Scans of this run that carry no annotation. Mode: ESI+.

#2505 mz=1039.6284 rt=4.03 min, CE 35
strong (>30%): 1039.6271
medium (5-30%): 855.5042 968.5883
weak (<5%): 189.0009 259.1397 381.1283 451.3667 464.2174 545.3721 582.2951 600.1859 632.4392 662.4327 708.4349 769.0240 809.5012 837.4924 867.7035 892.5776 922.5817 993.6224 994.6362

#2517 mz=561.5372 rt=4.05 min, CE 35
strong (>30%): 561.5365
medium (5-30%): 543.5262

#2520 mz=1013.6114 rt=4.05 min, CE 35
strong (>30%): 1013.6064
medium (5-30%): 636.4166 682.4162 783.4865 829.4849 896.5632 942.5712
weak (<5%): 106.1108 114.0886 180.1606 181.0621 210.8915 391.9850 417.7255 491.2513 504.3972 519.3574 562.0701 912.0952

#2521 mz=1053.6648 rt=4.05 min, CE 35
strong (>30%): 120.0808 596.3088 1053.6619
medium (5-30%): 187.1445 188.1438 207.1131 300.1349 318.1458 336.1563 431.2308 550.3052 578.2985 646.4575 775.4980 793.5126 906.5915
weak (<5%): 133.0861 162.0919 174.1096 217.0978 231.1134 352.0639

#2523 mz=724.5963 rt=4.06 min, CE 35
strong (>30%): 86.0971 231.1726 232.1760 451.3854 568.4641 681.5504
medium (5-30%): 87.0448 87.1005 89.0604 132.1030 133.0871 185.1667 233.1782 421.3839 422.3871 423.3908 449.3795 450.3823 550.4536 567.4620 582.4818 653.5551

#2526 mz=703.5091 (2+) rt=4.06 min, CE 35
strong (>30%): 173.4624 231.1707 447.3962 475.3911 606.4854 705.5497
medium (5-30%): 133.0862 199.1811 221.1382 227.1754 243.6415 493.4001 592.4701 677.5586 705.5115 718.8586 850.1926 903.4717 916.2324 1077.4741 1107.4772 1145.5809

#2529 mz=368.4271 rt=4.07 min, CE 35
strong (>30%): 368.4267
weak (<5%): 101.0597 279.6979 317.1166

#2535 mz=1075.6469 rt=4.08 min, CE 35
strong (>30%): 1075.6469
medium (5-30%): 668.4401 769.4879 815.4955 928.5782
weak (<5%): 158.8538 164.1447 220.0194 223.8271 252.0621 297.2364 320.9275 329.8626 400.1646 411.8928 413.0122 639.0334 714.4514 763.9664 882.5759 956.0656 978.2778

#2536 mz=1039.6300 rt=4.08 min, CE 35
strong (>30%): 1039.6279
medium (5-30%): 809.4980 855.5005 922.5867 968.5858
weak (<5%): 103.0496 149.0702 169.8847 275.0878 288.1792 317.2099 452.2844 489.4356 532.9773 541.8468 548.9189 587.9221 607.1593 670.7277 1019.5177

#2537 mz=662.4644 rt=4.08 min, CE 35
strong (>30%): 82.0574 230.0125 272.9451 596.5392 608.1500 650.8085

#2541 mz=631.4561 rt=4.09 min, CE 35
strong (>30%): 89.0599 121.1012 133.0862 160.0311 187.9481 241.9022 289.9060 586.5833

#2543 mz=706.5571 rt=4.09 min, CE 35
strong (>30%): 86.0971 231.1725
medium (5-30%): 87.1004 110.0929 195.9222 217.0690 232.1752 269.6999 385.1781 427.7372 443.2422 448.4029 468.3806 475.3936 476.3979 494.4078 607.4905 678.5698

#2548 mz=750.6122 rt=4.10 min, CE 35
strong (>30%): 86.0965 231.1708 232.1743 707.5602
medium (5-30%): 87.0998 185.1648 227.2012 233.1762 335.3141 344.2552 345.2584 421.3805 447.3957 448.3987 449.3726 449.4038 476.3943 477.3976 566.4542 594.4742 608.4927 679.5533

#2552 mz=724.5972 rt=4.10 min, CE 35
strong (>30%): 86.0971 231.1725 421.3839 449.3788 566.4587
medium (5-30%): 110.0973 127.1240 132.1031 185.1666 213.1618 292.3027 308.2977 336.2933 344.2583 467.3895 548.4481 651.5493 679.5438
weak (<5%): 155.1192 466.4057 520.4528 580.4751

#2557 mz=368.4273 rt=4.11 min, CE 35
strong (>30%): 173.4627 368.4268
medium (5-30%): 64.8666 73.3370 77.4819 81.0615 84.3092 90.4571 92.7346 98.2256 109.2490 162.6745 173.4533 235.6998

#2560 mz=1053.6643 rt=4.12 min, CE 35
strong (>30%): 120.0809 578.2985 579.3007 596.3096 597.3129
medium (5-30%): 121.0844 154.0902 183.2266 185.1603 207.1133 208.0999 240.0500 383.9235 431.2314 435.6859 1000.3106

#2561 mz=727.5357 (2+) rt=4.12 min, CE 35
strong (>30%): 727.5357
medium (5-30%): 515.3832 614.4512 628.4674 682.5480
weak (<5%): 133.0860 147.3609 173.4551 173.4649 231.1705 232.1741 233.1765 402.2999 450.3793 451.3823 452.3848 469.3786 485.3723 568.4588 569.4609 584.4412 697.5258

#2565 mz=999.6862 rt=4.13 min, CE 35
strong (>30%): 999.6852
medium (5-30%): 955.6584
weak (<5%): 111.0746 111.0787 171.0772 217.0656 243.2222 265.7790 309.1545 327.3971 349.9447 376.4313 376.4624 410.2382 532.7957 550.3033 585.4277 677.8058 800.7814 927.6604 971.6937 981.6697

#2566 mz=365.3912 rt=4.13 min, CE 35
strong (>30%): 365.3905
weak (<5%): 69.9918 71.0603 75.0429

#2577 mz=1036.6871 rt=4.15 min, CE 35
strong (>30%): 133.0861 148.9801 177.1127 207.1132 253.0612 443.6821 882.1878 1012.5457
medium (5-30%): 103.0513 119.9721 131.0958 139.9802 186.0706

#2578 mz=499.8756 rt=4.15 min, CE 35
strong (>30%): 89.0598 105.0699 117.0912 133.0860 306.9547 327.8971 493.7905

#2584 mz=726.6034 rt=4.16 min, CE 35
strong (>30%): 86.0971 89.0604 133.0871 177.1138 231.1725 232.1760 422.3875 450.3818 568.4650 681.5505
medium (5-30%): 87.0448 87.1005 185.1666 213.1618 233.1780 345.2604 421.3827 423.3905 449.3779 451.3848 567.4620 653.5543

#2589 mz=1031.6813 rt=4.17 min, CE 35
strong (>30%): 582.2940 596.3086
medium (5-30%): 100.9541 111.8501 146.8853 159.9049 169.9704 190.2160 207.1130 212.9266 282.2308 309.0844 369.4084 391.3074 461.9050 562.0244 578.2973 906.5753

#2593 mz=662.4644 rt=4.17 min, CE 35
strong (>30%): 89.0598 98.9842 184.9874 335.9442 461.7727 512.7191 548.0391 654.6381

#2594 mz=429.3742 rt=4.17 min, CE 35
strong (>30%): 75.8821 154.1039 164.9209 165.0912 294.8794 385.9879
medium (5-30%): 81.0764 86.9791 117.1596 117.8371 117.9156

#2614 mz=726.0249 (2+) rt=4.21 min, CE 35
strong (>30%): 727.5363
medium (5-30%): 147.3602 173.4618 515.3837 614.4529
weak (<5%): 133.0862 147.3303 147.3402 147.3491 147.3693 147.3788 176.3772 246.2210 263.8643 304.8786 398.9749 436.3661 482.7931 628.4713 727.6004 918.5790 1237.2527

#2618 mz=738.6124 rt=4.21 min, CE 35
strong (>30%): 86.0965 245.1864 246.1899 423.3869 451.3809 582.4758 695.5598
medium (5-30%): 87.0998 199.1809 200.1652 227.1754 228.1789 247.1931 421.3800 422.3841 449.3788 450.3795 468.3863 507.0765 581.4724 667.5637 671.5798

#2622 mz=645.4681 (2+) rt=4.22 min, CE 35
strong (>30%): 173.4629 184.0736
medium (5-30%): 131.9443 133.0858 160.4436 168.1208 173.4535 221.3229 222.9810 258.1812 264.3032 426.8507 647.4494 647.5577 647.6107 915.7902 1003.7296
weak (<5%): 131.2538 140.7871 143.9720 151.1693

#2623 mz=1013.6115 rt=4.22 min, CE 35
strong (>30%): 1013.6091
medium (5-30%): 783.4832 829.4888 896.5682 942.5732
weak (<5%): 469.4094 519.3561 520.7034 529.1124 543.0710 636.4154 637.2750 648.5306 682.4192

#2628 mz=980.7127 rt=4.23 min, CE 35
strong (>30%): 112.8497 116.8986 130.9089 133.0862 143.9679 177.1124 224.9748 237.9951 317.8582 369.8929 369.9556 437.4491 438.0130 468.4284 553.4286 794.3243 799.0334 835.7694

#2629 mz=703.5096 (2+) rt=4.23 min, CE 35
strong (>30%): 173.4610 184.0737 231.1707 447.3963 475.3908 592.4694
medium (5-30%): 133.0861 174.8005 185.1653 344.2544 451.3325 493.4000 511.4950 529.5018 677.5564 705.5552 789.6856 823.0726 850.9521 860.2497 1079.8474 1119.9192

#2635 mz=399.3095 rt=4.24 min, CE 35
strong (>30%): 399.3099
medium (5-30%): 124.0211 160.9696 327.8040

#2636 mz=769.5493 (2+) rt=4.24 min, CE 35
strong (>30%): 133.0860 173.4561 173.4656 177.1125
medium (5-30%): 131.9351 136.2487 157.0214 183.5732 199.1258 207.3005 221.1387 242.2861 293.9455 341.3421 353.2173 385.3687 517.3381 1092.2994 1477.2539

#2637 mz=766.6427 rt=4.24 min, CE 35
strong (>30%): 86.0965 245.1866 449.3758 580.4698 693.5549
medium (5-30%): 86.0989 87.0998 88.8768 89.9196 104.0324 109.9741 116.8480 149.1156 203.7740 228.0822 246.1896 313.1557 421.3789 433.5181 481.1508 572.5518 639.1583

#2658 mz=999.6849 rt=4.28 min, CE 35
strong (>30%): 999.6853
medium (5-30%): 955.6593
weak (<5%): 104.1134 111.0748 111.0784 115.9706 116.0948 118.0572 128.9824 149.9439 153.1796 254.8861 303.0620 316.0303 355.8236 505.0493 829.5368 915.4061 971.6920 972.6537 981.6708

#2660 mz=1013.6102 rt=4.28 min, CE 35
strong (>30%): 1013.6058
medium (5-30%): 636.4124 783.4825 829.4866 896.5615 942.5684
weak (<5%): 104.1025 133.1091 146.1516 164.8971 214.7757 374.7896 409.7211 682.4181 940.3414

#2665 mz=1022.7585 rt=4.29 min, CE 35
strong (>30%): 540.3156 558.3256 977.7025
medium (5-30%): 112.0758 167.8565 237.0424 265.0572 323.1749 326.2338 522.4069 633.1332 959.6920 966.8771 977.6125
weak (<5%): 106.0094 119.9135

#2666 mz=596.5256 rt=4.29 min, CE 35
strong (>30%): 299.0623
medium (5-30%): 89.0597 91.0574 149.0451 167.0556 223.0639 225.0433 281.0518 283.0311 285.0101 344.9777 355.0712 359.0294 371.1028 415.0378 503.1094
weak (<5%): 133.0859 191.0916 239.0952 268.9784 297.0821 398.2083

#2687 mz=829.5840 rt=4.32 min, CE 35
strong (>30%): 128.9106 142.9337 144.1591 150.9739 183.1601 196.7897 321.9460 455.9235 507.9161 669.5696

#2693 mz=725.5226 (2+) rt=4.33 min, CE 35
strong (>30%): 133.0861 173.4617
medium (5-30%): 177.1124 202.9579 205.0610 218.2983 221.1389 226.0531 234.0023 283.1749 296.4335 341.3429 351.4191 376.2700 379.5011 415.9523 537.8445 592.0285 682.3624 725.5229 752.2297 1426.1010

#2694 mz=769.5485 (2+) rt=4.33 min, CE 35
strong (>30%): 133.0861 173.4613
medium (5-30%): 131.4169 148.7270 152.0322 172.3802 177.1124 185.9553 227.1107 233.9579 250.3352 266.3572 1213.8719 1348.2141 1529.0131

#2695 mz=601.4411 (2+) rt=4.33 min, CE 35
strong (>30%): 133.0860 173.4614
medium (5-30%): 111.8895 124.0306 126.3347 141.0871 144.7157 145.4274 149.0124 162.8810 177.1124 185.5561 188.4378 208.2928 368.0735 369.8324 690.8652 762.8574 789.7216

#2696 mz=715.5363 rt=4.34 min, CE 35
strong (>30%): 602.4571 715.5423
medium (5-30%): 489.3720 572.4452
weak (<5%): 114.9332 252.1562 270.8777 279.1692 361.3287 376.2598 376.2867 443.3669 556.4508 685.5288 703.0527

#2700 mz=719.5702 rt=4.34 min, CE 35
strong (>30%): 86.0971 245.1884 447.4000 475.3951
medium (5-30%): 132.1031 199.1824 227.1778 358.2747 492.4217 493.4054 606.4907 691.5835
weak (<5%): 133.0870 154.1604 155.1192 200.1666 318.3192 334.3131 427.2966 560.4846 588.4796 719.5730

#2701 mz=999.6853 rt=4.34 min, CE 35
strong (>30%): 999.6855
medium (5-30%): 981.6757
weak (<5%): 130.9777 137.1789 254.0196 328.3307 384.9890 426.1604 426.2355 548.0706

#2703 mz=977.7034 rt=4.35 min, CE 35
strong (>30%): 540.3162 558.3261
medium (5-30%): 101.0750 112.0759 129.1554 135.8606 144.1528 245.8087 392.4847 738.1502 959.6868 977.7073

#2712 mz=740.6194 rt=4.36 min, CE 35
strong (>30%): 515.3838 628.4681
medium (5-30%): 86.0965 297.6766 328.3414 363.3971 402.2988 469.3759 582.4617 598.4573 711.5424
weak (<5%): 89.0597 92.0769 97.0415 145.0159 155.0883 278.8752 302.8727

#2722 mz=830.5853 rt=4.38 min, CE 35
strong (>30%): 99.1308 104.0024 112.9291 261.8958 394.1505 409.8715 585.8784

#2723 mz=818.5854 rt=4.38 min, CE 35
strong (>30%): 89.0597 99.9559 113.9231 133.0859 227.1981 233.2695 329.3920 399.4563

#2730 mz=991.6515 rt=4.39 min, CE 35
strong (>30%): 564.2838 582.2930
medium (5-30%): 111.8568 116.1258 120.0810 133.0822 137.0376 195.0256 251.0461 289.9919 536.2869 544.9507 842.7914

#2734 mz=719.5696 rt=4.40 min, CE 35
strong (>30%): 86.0971 245.1884
medium (5-30%): 87.1004 199.1817 227.1767 246.1920 447.3999 448.4026 475.3940 476.3975 514.4125 524.0786 584.2880 607.4908 618.9741 622.1811 692.5821 704.1953

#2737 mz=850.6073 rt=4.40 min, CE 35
strong (>30%): 106.9334 107.0213 133.0856 134.1114 151.0478 154.1103 154.1239 464.0299 511.3892 590.3992 615.7898

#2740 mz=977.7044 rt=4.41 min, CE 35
strong (>30%): 363.0345 381.7092 383.3734 540.3129 558.3256 941.6896 974.6505
medium (5-30%): 192.0598 219.8999 234.7872 305.8310 358.7793 460.5438 882.0568

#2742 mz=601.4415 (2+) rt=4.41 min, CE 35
strong (>30%): 133.0861 173.4559 173.4655 177.1123 335.2699 603.5467
medium (5-30%): 113.6496 123.0929 129.6609 138.8724 162.6559 163.6177 170.7370 227.9811 231.8327 266.8901 324.8032 324.8837 417.2593 543.9731 584.4263 603.4028

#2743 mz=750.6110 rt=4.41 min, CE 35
strong (>30%): 86.0965 118.8546 126.9259 133.0861 133.1432 189.1121 204.0490 213.8586 217.1550 461.4107 606.4880 705.5551 728.2166

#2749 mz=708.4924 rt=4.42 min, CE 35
strong (>30%): 89.0604 227.2025 439.2068 495.2715 551.3325 607.3947 663.4603 708.4995
medium (5-30%): 86.8664 107.1353 133.0870 240.8850 277.2167 366.1291 383.1447 645.4722 689.5638 691.4731

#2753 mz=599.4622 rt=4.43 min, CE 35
strong (>30%): 89.0598 133.0860 599.4682
medium (5-30%): 247.1638 429.0175 457.4374 535.4930

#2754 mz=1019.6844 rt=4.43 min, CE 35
strong (>30%): 596.3090
medium (5-30%): 120.0813 125.8515 207.1140 261.8979 417.4365 510.7796 541.1204 591.8550

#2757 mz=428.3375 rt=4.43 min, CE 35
strong (>30%): 410.2530
medium (5-30%): 135.8250 147.0653 271.1543 282.2746 392.7234

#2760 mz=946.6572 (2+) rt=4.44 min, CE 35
strong (>30%): 173.4610
medium (5-30%): 152.9421 156.1019 174.7073 188.2831 199.7915 214.0226 237.9483 244.2409 249.8130 466.0263 769.6108 790.8030

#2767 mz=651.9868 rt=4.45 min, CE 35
strong (>30%): 87.0442 89.0597 133.0860 586.5178
medium (5-30%): 106.0055 113.9407 551.4512

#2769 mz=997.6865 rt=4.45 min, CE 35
strong (>30%): 111.0093 113.9555 128.0947 235.0916 257.1952 327.2477 329.6505

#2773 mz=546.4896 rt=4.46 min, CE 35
strong (>30%): 546.4922
medium (5-30%): 87.0441 89.0595 103.0392 107.0008 134.8568 150.1058 229.1699 246.0191 335.6667 385.3724 397.0036 528.4810 536.8357

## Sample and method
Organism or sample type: Homo sapiens
Mass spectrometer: Obitrap ID-X Tribrid
Time: 219 days post-mortem
Material: tibial bone
Method: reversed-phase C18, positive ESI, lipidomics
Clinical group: deceased body donor
Decomposition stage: Skeletonised
Dataset: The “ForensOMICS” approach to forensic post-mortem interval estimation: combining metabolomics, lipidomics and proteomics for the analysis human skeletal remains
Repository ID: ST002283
